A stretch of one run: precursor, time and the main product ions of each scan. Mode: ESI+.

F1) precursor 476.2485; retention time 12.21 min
strong (>30%): 216.122 476.249
medium (5-30%): 262.129
weak (<5%): 123.119 159.066 202.110 244.119 284.183 284.684 285.188 334.728 335.232 412.282 458.243

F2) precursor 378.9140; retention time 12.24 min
strong (>30%): 202.108 378.915
medium (5-30%): 123.117 143.095 145.050 184.134 203.113 243.148 284.184 284.686 284.853 285.186 324.214 327.227 341.240 351.221 351.890 360.226 361.183
weak (<5%): 81.072 156.101 227.143 228.119 245.151 285.693 286.166 298.199 325.220

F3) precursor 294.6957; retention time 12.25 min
strong (>30%): 123.117 193.140 202.107 216.124 250.157
medium (5-30%): 81.072 102.092 143.094 145.051 159.065 162.078 173.125 184.132 184.174 203.106 223.822 227.136 228.125 232.159 234.177 243.147 245.150 246.138 284.189 293.193
weak (<5%): 206.147

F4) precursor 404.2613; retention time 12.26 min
strong (>30%): 404.264
medium (5-30%): 116.079 123.120 143.095 176.095 184.164 202.108 203.106 216.126 243.149 245.143 246.131 250.159 260.151 284.181 284.684 285.182 303.210 317.882 324.216 332.893 342.087 370.907 386.103 386.182 386.221
weak (<5%): 81.072 386.063

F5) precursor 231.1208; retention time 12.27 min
strong (>30%): 183.113 231.120
medium (5-30%): 155.116 157.086 213.112
weak (<5%): 111.084 139.075 143.960 157.107

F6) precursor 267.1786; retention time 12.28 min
strong (>30%): 133.086 267.178
medium (5-30%): 73.067 89.059 117.089 123.112 143.095 161.117 177.113 202.105 221.143 223.156 243.151 249.126
weak (<5%): 135.120 145.046 151.024 158.091 160.980 177.125 202.121 221.082 221.120 227.140 232.130 249.099 249.170 258.173

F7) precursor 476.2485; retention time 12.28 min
strong (>30%): 262.126 476.247
medium (5-30%): 216.122 244.118 302.049
weak (<5%): 123.116 187.057 204.091 272.027 288.153 334.727 384.081 402.167

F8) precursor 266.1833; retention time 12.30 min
strong (>30%): 123.115 202.105 213.110 231.123
medium (5-30%): 102.097 131.990 143.092 145.050 157.088 159.983 171.124 177.993 193.137 195.134 220.047 220.073 225.006 227.137 230.105 238.022 243.146 245.148 248.151 249.132 249.161 258.167 258.180 266.184

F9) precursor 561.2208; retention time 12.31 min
strong (>30%): 387.131
medium (5-30%): 213.045 216.125 284.196 312.717 341.244 353.749 423.329 454.310 541.357
weak (<5%): 123.112 159.064 202.110 245.142 341.275 369.137 385.908 391.744 392.235 399.189 432.782 483.671 485.316 541.327 561.226

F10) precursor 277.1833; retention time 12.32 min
strong (>30%): 136.075 202.106 204.137 249.158
medium (5-30%): 86.098 107.050 123.117 143.094 145.049 169.101 171.111 190.126 203.110 211.144 227.137 228.149 230.107 232.134 243.152 245.148 247.970
weak (<5%): 81.070 162.075 184.134 238.913 246.157 247.765 248.168

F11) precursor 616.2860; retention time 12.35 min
strong (>30%): 189.086
medium (5-30%): 86.062 143.085 188.101 256.162 284.164 318.146 336.163 355.193 405.095 405.131 406.101 412.205 418.199 429.243 455.261 465.198 483.259 499.231 501.263 506.230 517.241 517.262 527.243 542.232 570.273 580.739 595.241

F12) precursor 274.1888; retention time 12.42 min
strong (>30%): 123.117 202.107 233.126
medium (5-30%): 81.072 102.092 143.094 145.050 162.075 184.133 190.128 193.138 203.116 227.140 243.147 245.146
weak (<5%): 84.083 124.119 165.116 167.068 168.075 169.099 234.176 239.123 239.159 271.168

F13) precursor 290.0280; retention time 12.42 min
strong (>30%): 123.117 143.094 202.108
medium (5-30%): 81.071 102.092 124.121 145.049 159.065 162.073 169.098 184.133 190.125 193.139 203.110 216.122 217.125 227.138 228.130 243.148 245.149 246.153 250.155 284.185 284.687 285.185
weak (<5%): 84.082 156.104 204.116

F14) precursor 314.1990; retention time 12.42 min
strong (>30%): 202.109 207.137 314.198
medium (5-30%): 123.117 130.086 143.093 216.123 250.158
weak (<5%): 81.070 156.105 159.063 172.093 193.140 203.109 227.133 228.114 234.173 243.136 245.144 254.884 263.166 268.129 271.199 284.179 296.104 302.193

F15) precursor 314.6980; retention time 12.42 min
strong (>30%): 130.087 193.135 202.107 207.134 216.120 217.130 234.176 250.154 269.080
medium (5-30%): 102.092 123.114 123.122 124.117 162.076 184.133 185.126 203.112 207.151 216.134 223.026 227.046 243.157 245.147 274.034 281.069 285.177 297.169 302.193

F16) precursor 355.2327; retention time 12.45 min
strong (>30%): 123.117 202.107 266.998 284.685 355.234
medium (5-30%): 73.048 81.072 143.095 145.049 162.075 184.134 203.109 211.145 227.142 243.145 245.146 281.054 284.186 284.852 284.937 285.185 309.178 314.078 324.219 327.199 327.227 334.713 351.222

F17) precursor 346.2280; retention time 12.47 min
strong (>30%): 123.118 193.139 202.108 284.685 285.184 302.195 309.710 309.960 346.233
medium (5-30%): 102.093 143.094 145.052 170.155 184.133 185.126 203.107 227.139 243.146 245.150 284.186 303.197 311.213 318.219 324.213 330.727 330.974 334.728 335.227

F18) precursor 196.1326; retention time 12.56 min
strong (>30%): 178.123 196.134
medium (5-30%): 122.060 154.971 178.080
weak (<5%): 89.065 137.054 150.043 150.063 152.059 177.991 178.090 178.162

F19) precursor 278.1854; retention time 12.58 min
strong (>30%): 123.116 193.139 202.107
medium (5-30%): 81.072 102.093 142.089 143.094 145.052 149.047 156.106 162.077 184.141 185.125 187.075 215.125 227.147 227.751 243.116 243.136 243.150 247.763 253.843 254.007 256.834 261.156 261.179 271.176 278.189

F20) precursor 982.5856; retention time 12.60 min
strong (>30%): 202.108 216.126 284.190 298.208 467.347 485.273 485.305 499.297 511.293 699.385 768.485
medium (5-30%): 123.114 166.154 228.130 285.183 367.269 485.257 499.280 501.232 567.373 581.376 682.337 699.409 864.591

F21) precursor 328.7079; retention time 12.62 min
strong (>30%): 202.108 216.124
medium (5-30%): 123.117 143.095 145.049 162.077 184.134 203.111 217.128 228.124 243.148 245.148 246.133 250.155 256.831 257.162 265.167 284.187 324.218 325.223
weak (<5%): 81.072 124.121 159.064 190.125 244.150 246.146 247.140 251.158

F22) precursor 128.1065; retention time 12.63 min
strong (>30%): 128.109
weak (<5%): 83.089

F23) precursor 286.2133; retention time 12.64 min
strong (>30%): 112.077 202.106 223.146
medium (5-30%): 111.051 122.067 123.119 130.084 138.093 143.095 145.048 162.074 166.079 169.097 193.139 226.049 228.145 241.146 241.158 243.154 245.146 245.156 256.824 268.110 268.130 268.140 284.182 286.212
weak (<5%): 124.118

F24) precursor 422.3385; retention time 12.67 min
strong (>30%): 182.190 212.146
medium (5-30%): 211.144

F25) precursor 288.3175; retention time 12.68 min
strong (>30%): 123.117 202.108
medium (5-30%): 74.062 81.072 124.124 143.094 145.050 156.138 159.068 162.075 168.139 169.102 184.136 190.126 193.138 203.106 216.124 227.138 228.121 234.162 243.146 245.152 250.155 256.827 257.162 284.183 284.687 286.165

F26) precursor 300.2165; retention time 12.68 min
strong (>30%): 212.147 300.220
medium (5-30%): 123.117 143.095 145.049 202.107 211.143 226.002 243.149 245.151 284.187
weak (<5%): 81.072 151.146 156.104 157.093 168.181 185.127 190.128 193.138 216.127 227.142 241.017 250.161 256.150 263.917 270.912 284.052 286.173

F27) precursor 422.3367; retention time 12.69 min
strong (>30%): 182.190 211.145 212.148

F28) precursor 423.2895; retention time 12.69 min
strong (>30%): 182.192 183.193 211.143 212.148 213.150

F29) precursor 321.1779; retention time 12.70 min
strong (>30%): 233.126
medium (5-30%): 182.192 214.147 216.125 250.159 280.113
weak (<5%): 123.117 184.133 202.113 275.113

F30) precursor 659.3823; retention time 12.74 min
strong (>30%): 344.175 574.806
medium (5-30%): 171.078 211.146 256.167 267.064 283.072 284.160 344.676 399.193 431.115 431.141 449.146 449.212 449.242 475.213 477.196 478.194 517.275 612.293
weak (<5%): 239.031 239.104 265.054 426.266 488.764 612.317 641.324 650.796

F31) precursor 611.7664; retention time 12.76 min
strong (>30%): 509.727
medium (5-30%): 120.081 171.075 173.092 177.103 284.161 284.184 355.065 361.037 368.153 368.175 423.682 460.247 472.216 500.725 510.226 510.257 511.728 512.206 525.719 526.223 565.227 574.250 602.772 603.252 611.764

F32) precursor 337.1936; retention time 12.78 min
strong (>30%): 122.055 123.057
medium (5-30%): 120.057 123.116 124.121 143.095 145.053 148.071 202.108 227.135 245.147 279.120 284.178 284.686 285.192 296.102 302.201 319.117
weak (<5%): 81.071 149.072 184.170 205.134 211.138 216.123 243.148 246.157 256.169 319.168

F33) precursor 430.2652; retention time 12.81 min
strong (>30%): 216.122 327.202
medium (5-30%): 133.087 176.094 177.109 202.106 342.016 412.269
weak (<5%): 89.059 115.041 123.116 159.063 168.137 203.114 211.143 250.155 260.143 263.988 284.188 285.182 296.093 341.017 367.285 384.173 385.242 412.182 412.230

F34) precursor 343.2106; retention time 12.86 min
strong (>30%): 123.117 143.095 202.108 216.123 245.150 343.211
medium (5-30%): 81.071 124.121 145.050 159.065 184.135 193.139 203.108 215.116 217.129 223.824 227.139 228.123 243.151 246.138 250.156 271.837 284.186 302.198 306.119 309.849 322.176 324.210

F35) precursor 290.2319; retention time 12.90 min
strong (>30%): 123.117 143.095 148.098 202.106 245.129 245.146 290.233
medium (5-30%): 81.071 145.050 162.074 184.136 190.128 193.138 203.115 213.892 216.124 227.140 227.753 234.158 243.148 246.151 250.158 261.834 271.175 272.141 284.186 285.180 285.200

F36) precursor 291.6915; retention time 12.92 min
strong (>30%): 123.120 143.094 145.051 202.109 227.136 267.168
medium (5-30%): 83.058 85.062 136.062 136.070 159.946 184.131 185.091 188.992 190.127 193.101 206.988 216.117 216.135 245.148 245.160 250.167 265.162 284.685
weak (<5%): 95.091 160.988 243.150 267.180

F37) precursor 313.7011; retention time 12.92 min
strong (>30%): 123.118 143.095 202.108 216.124
medium (5-30%): 81.072 145.050 156.103 159.067 162.076 184.134 190.126 203.111 217.126 227.140 228.123 243.149 245.150 250.156 270.776 271.176 284.186 285.183
weak (<5%): 124.121 227.952 261.834 267.173 284.685 291.197

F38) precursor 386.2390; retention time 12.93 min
strong (>30%): 299.045 301.063 345.053 369.218
medium (5-30%): 87.044 133.087 202.107 207.008 240.055 264.106 283.172 283.188 299.075 317.056 340.052 369.197
weak (<5%): 133.081 145.055 296.066

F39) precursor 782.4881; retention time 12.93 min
strong (>30%): 782.487
medium (5-30%): 202.112 216.123 284.192 285.184 298.206 367.253 391.752 392.239 433.294 467.309 485.295 486.287 499.306 500.332 533.835 568.372 574.872 674.906 675.425 769.438
weak (<5%): 123.120 242.140 245.149 485.262 675.455 699.377 700.434

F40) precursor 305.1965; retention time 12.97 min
strong (>30%): 123.118 143.096 202.108 216.124
medium (5-30%): 81.070 145.051 159.066 162.080 169.096 184.134 190.126 203.110 227.146 228.131 243.151 245.146 250.157 251.160 284.185 284.688 285.184 302.196
weak (<5%): 81.076 126.060 156.103 176.089 256.827 287.148

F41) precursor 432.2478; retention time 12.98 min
strong (>30%): 245.129
medium (5-30%): 123.118 132.106 142.119 170.117 188.126 217.126 284.179 340.074 386.048 415.245
weak (<5%): 143.103 184.131 202.102 346.155 414.168

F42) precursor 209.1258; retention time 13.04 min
strong (>30%): 209.128
medium (5-30%): 121.024 139.040 153.136 163.035 167.065 181.133
weak (<5%): 115.074 121.060 123.005 135.118 139.081 149.053 151.037 153.083 163.081 163.107 163.124 167.912 173.127 181.045 191.036 191.064 191.099 191.121 191.139 191.174 192.119

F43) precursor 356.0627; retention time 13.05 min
strong (>30%): 202.108 216.124
medium (5-30%): 123.117 124.120 143.095 145.050 156.101 159.070 184.134 190.126 203.113 217.125 227.137 228.124 243.145 245.151 250.156 284.191 284.684 284.856 285.185 286.171 324.217 327.215 345.224 351.223
weak (<5%): 81.071 341.248

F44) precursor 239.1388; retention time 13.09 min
strong (>30%): 239.139
medium (5-30%): 179.084 193.047 221.128
weak (<5%): 85.103 123.003 127.033 137.068 145.006 149.023 151.034 151.080 163.079 165.012 179.072 179.115 181.076 185.899 193.078 193.109 193.128 193.146 197.075 197.997 203.140 221.054 221.087 221.158

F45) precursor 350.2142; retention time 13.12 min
strong (>30%): 202.104 250.158 314.202 332.210
medium (5-30%): 102.091 123.116 143.092 145.055 159.068 162.081 184.134 188.164 193.144 216.124 227.144 228.132 229.132 243.144 245.157 253.020 266.187 284.186 286.175 302.193 309.085 324.222 341.240 345.242

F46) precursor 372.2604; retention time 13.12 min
strong (>30%): 268.000 355.230 356.070
medium (5-30%): 73.049 117.095 133.086 161.116 177.113 193.142 267.000 267.179 302.201 355.061 360.169
weak (<5%): 73.065 265.159 361.170

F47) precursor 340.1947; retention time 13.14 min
strong (>30%): 123.117 202.107 282.138 284.186 322.127 322.147
medium (5-30%): 85.066 124.118 143.093 145.047 172.139 182.051 184.136 195.128 203.112 216.121 227.126 243.151 245.155 281.128 285.178 299.115 300.141 302.199 322.236 322.266 325.216 327.216

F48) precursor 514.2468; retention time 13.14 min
strong (>30%): 478.218
medium (5-30%): 379.109 393.153 421.150 422.159 435.166 496.231
weak (<5%): 407.166 435.213 440.171

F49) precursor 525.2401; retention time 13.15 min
strong (>30%): 313.084 479.229
medium (5-30%): 213.161 269.093 497.235
weak (<5%): 313.038 451.228

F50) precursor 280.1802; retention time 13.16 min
strong (>30%): 149.023 150.026 202.115 280.179
medium (5-30%): 120.056 123.118 143.093 158.974 160.989 182.101 188.012 188.986 192.007 206.090 218.994 222.161 234.019 245.148 262.103 262.177
weak (<5%): 97.067 158.983 160.949 205.086 234.057 234.084 239.085 244.084

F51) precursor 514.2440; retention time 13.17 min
strong (>30%): 422.165 478.224
medium (5-30%): 379.104 435.169 496.229
weak (<5%): 380.115 407.178

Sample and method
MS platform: TripleTOF 5600
Run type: pooled QC
Method: TripleTOF 5600+ positive, Phenyl-Hexyl nanoLC
Dataset: Untargeted Metabolomics of cell-free extracts from Aspergillus sydowii grown under low- and high-salt conditions
Tags: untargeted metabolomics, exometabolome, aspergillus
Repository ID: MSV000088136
